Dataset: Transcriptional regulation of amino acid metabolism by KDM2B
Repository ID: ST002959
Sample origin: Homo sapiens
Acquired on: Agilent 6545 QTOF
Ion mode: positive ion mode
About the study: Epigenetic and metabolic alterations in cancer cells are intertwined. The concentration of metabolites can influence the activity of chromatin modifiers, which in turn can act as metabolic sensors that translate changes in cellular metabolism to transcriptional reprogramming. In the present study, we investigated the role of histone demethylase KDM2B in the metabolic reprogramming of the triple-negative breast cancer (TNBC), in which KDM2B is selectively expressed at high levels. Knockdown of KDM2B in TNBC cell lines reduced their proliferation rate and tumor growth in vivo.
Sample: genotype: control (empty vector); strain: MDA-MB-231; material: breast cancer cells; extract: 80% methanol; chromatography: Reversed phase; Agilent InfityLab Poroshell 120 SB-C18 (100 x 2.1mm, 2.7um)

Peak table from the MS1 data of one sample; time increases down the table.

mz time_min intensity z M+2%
428.0358 1.79 5.8e5 - -
382.1272 1.79 3.8e5 1 -
405.2080 1.81 1.4e6 1 5
322.1055 1.81 7.4e5 1 -
349.1228 1.81 6.8e5 1 -
236.9972 1.81 6.8e5 - -
157.0127 1.81 5.8e5 - -
160.1441 1.81 5.6e5 - -
111.0076 1.81 4.9e5 - -
230.9895 1.81 4.4e5 1 -
320.1443 1.81 3.6e5 - -
366.0959 1.81 3.3e5 1 -
422.0344 1.81 2.6e5 - -
224.6143 1.81 2.3e5 - -
256.0780 1.81 1.9e5 - -
147.0284 1.82 1.4e6 - -
139.0023 1.82 1.2e6 - -
407.0419 1.82 6.0e5 1 -
531.1367 1.82 3.7e5 1 -
321.1283 1.82 2.7e5 - -
238.0909 1.82 2.2e5 - -
429.0237 1.82 2.0e5 - -
276.9855 1.82 1.9e5 - -
98.9844 1.83 1.3e6 - -
195.9767 1.83 7.1e5 - -
291.9504 1.83 4.4e5 - -
292.9589 1.83 2.4e5 - -
89.0794 1.83 2.1e5 - -
200.9321 1.83 2.0e5 - -
326.0952 1.83 1.8e5 - -
235.1687 1.83 1.6e5 - -
267.1004 1.84 1.3e6 - -
234.0966 1.84 9.1e5 - -
304.1128 1.84 6.4e5 1 -
208.0631 1.84 3.8e5 - -
245.0758 1.84 2.9e5 - -
281.1159 1.84 2.2e5 - -
198.0967 1.84 2.1e5 - -
302.1336 1.84 1.8e5 - -
251.0854 1.84 1.7e5 - -
248.1483 1.85 6.9e5 - -
174.1120 1.85 6.8e5 - -
155.0811 1.85 6.7e5 - -
191.9713 1.85 2.3e5 - -
104.1072 1.86 4.0e5 - -
332.0743 1.86 3.1e5 1 -
125.0706 1.86 2.7e5 - -
483.9900 1.86 2.0e5 - -
500.1163 1.86 1.9e5 - -
161.9690 1.86 1.7e5 - -
606.9186 1.88 6.1e5 1 -
180.0860 1.88 2.6e5 - -
186.0756 1.88 1.8e5 - -
166.9844 1.88 1.8e5 - -
440.1321 1.88 1.6e5 - -
526.9533 1.88 1.6e5 - -
436.1482 1.89 6.3e5 1 -
134.0597 1.89 6.2e5 - -
154.0858 1.89 4.8e5 - -
119.0855 1.89 4.0e5 - -
303.1845 1.89 3.4e5 - -
297.1105 1.89 2.8e5 1 -
196.0769 1.90 5.9e5 - -
191.1456 1.90 2.6e5 - -
209.0959 1.90 2.4e5 - -
310.0950 1.91 8.5e5 1 -
290.1339 1.91 4.8e5 - -
167.9711 1.91 2.7e5 - -
186.0577 1.91 2.4e5 - -
278.5718 1.91 2.3e5 - -
328.1054 1.92 1.4e6 1 -
202.1796 1.92 3.0e5 - -
104.0707 1.92 3.0e5 - -
175.9848 1.92 2.6e5 - -
348.0689 1.92 2.5e5 - -
172.9764 1.92 2.0e5 - -
129.1023 1.93 3.7e5 - -
107.0703 1.93 3.6e5 - -
314.0834 1.95 1.5e6 - -
96.0422 1.95 6.3e5 - -
205.0026 1.95 1.8e5 - -
446.0836 1.96 1.1e6 1 5
523.9974 1.96 4.4e5 1 -
360.1393 1.96 3.3e5 1 -
379.1271 1.96 3.2e5 - -
440.0956 1.97 1.2e6 1 -
265.0844 1.97 5.2e5 1 -
359.0160 1.97 4.6e5 - -
198.2086 1.97 4.5e5 - -
168.0053 1.97 4.0e5 - -
303.0557 1.97 3.9e5 - -
404.0136 1.97 3.2e5 - -
87.0808 1.97 2.4e5 - -
539.1597 1.97 1.9e5 - -
689.9546 1.97 1.6e5 1 -
175.1073 1.98 1.5e6 1 -
187.1074 1.98 1.2e6 - -
260.9920 1.98 1.1e6 - -
190.1070 1.98 1.0e6 - -
797.2457 1.98 4.9e5 1 -
410.1160 1.98 4.4e5 1 -
274.9713 1.98 3.7e5 - -
174.0134 1.98 3.3e5 - -
343.0443 1.98 2.6e5 - -
358.0082 1.98 2.1e5 - -
348.9871 1.98 2.1e5 - -
390.0341 1.98 1.9e5 - -
313.0106 1.98 1.6e5 - -
227.1024 1.98 1.6e5 - -
229.9740 1.99 8.4e5 1 -
246.0276 1.99 2.0e5 - -
139.0498 2.00 2.8e5 - -
201.1228 2.00 2.3e5 - -
262.0007 2.00 2.2e5 - -
245.1122 2.00 2.2e5 - -
246.1439 2.00 2.1e5 - -
291.1175 2.00 1.7e5 - -
184.0575 2.01 1.0e6 - -
487.1158 2.01 9.5e5 1 11
208.0632 2.01 3.5e5 - -
204.1340 2.01 3.4e5 - -
409.1375 2.01 2.0e5 - -
420.1964 2.01 1.8e5 - -
217.1178 2.01 1.7e5 - -
312.0673 2.03 8.2e5 - -
437.1328 2.03 3.0e5 - -
207.1334 2.03 2.2e5 - -
215.1385 2.03 2.0e5 - -
124.0585 2.03 2.0e5 - -
277.1027 2.03 1.6e5 - -
181.0526 2.04 5.6e5 - -
178.0858 2.04 2.7e5 - -
341.0945 2.04 2.6e5 - -
247.0915 2.04 2.2e5 - -
319.1125 2.05 4.7e5 1 -
323.0894 2.06 4.7e5 - -
184.0729 2.07 4.6e5 - -
322.1056 2.07 3.3e5 - -
417.0907 2.07 2.1e5 - -
205.0636 2.07 1.9e5 - -
297.1079 2.08 2.9e5 - -
304.1494 2.08 2.1e5 - -
635.1401 2.10 9.7e5 1 7
144.0651 2.10 8.0e5 - -
338.1010 2.10 5.7e5 - -
288.9869 2.10 5.0e5 - -
289.9951 2.10 4.3e5 - -
667.0772 2.10 3.4e5 1 33
666.0682 2.10 3.0e5 - -
340.0801 2.10 2.7e5 - -
802.2213 2.10 2.4e5 1 -
335.0418 2.10 2.3e5 2 -
274.0224 2.10 2.0e5 - -
420.5879 2.10 2.0e5 - -
310.0861 2.10 1.9e5 - -
639.6156 2.10 1.7e5 2 -
365.2540 2.10 1.7e5 - -
275.0081 2.10 1.7e5 - -
919.2330 2.10 1.6e5 2 -
153.0404 2.11 5.9e5 - -
429.1179 2.11 4.1e5 2 -
251.1232 2.11 3.9e5 - -
290.1340 2.11 3.6e5 - -
248.1484 2.11 3.4e5 - -
334.0417 2.11 3.3e5 2 -
326.0558 2.11 3.1e5 2 -
277.1387 2.11 2.4e5 - -
276.1177 2.11 2.1e5 - -
333.5374 2.11 1.9e5 - -
230.1855 2.12 7.9e5 1 -
157.1220 2.12 1.7e5 - -
248.0309 2.13 5.9e5 - -
86.0968 2.13 4.2e5 - -
210.0427 2.14 1.3e6 1 -
266.0418 2.14 3.8e5 - -
280.0574 2.14 2.5e5 - -
139.0863 2.14 1.9e5 - -
199.6228 2.14 1.6e5 - -
264.0709 2.15 2.2e5 - -
540.2027 2.17 6.2e5 1 -
533.1221 2.17 4.9e5 1 -
207.1333 2.17 1.6e5 - -
304.0651 2.18 1.3e6 - -
303.1844 2.18 1.2e6 1 -
118.0863 2.18 1.2e6 - -
339.1027 2.18 6.0e5 - -
301.0515 2.18 3.6e5 - -
237.0898 2.18 2.2e5 1 -
665.1281 2.19 1.3e6 1 6
660.1732 2.19 8.2e5 1 8
437.1325 2.19 6.0e5 1 -
420.9930 2.19 4.4e5 1 -
360.0323 2.19 4.3e5 1 9
276.0709 2.19 3.3e5 - -
318.1653 2.19 3.2e5 1 -
286.0552 2.19 2.7e5 1 -
258.0604 2.19 2.2e5 - -
191.9714 2.19 2.2e5 - -
367.1333 2.20 7.3e5 1 -
295.0948 2.20 5.5e5 1 -
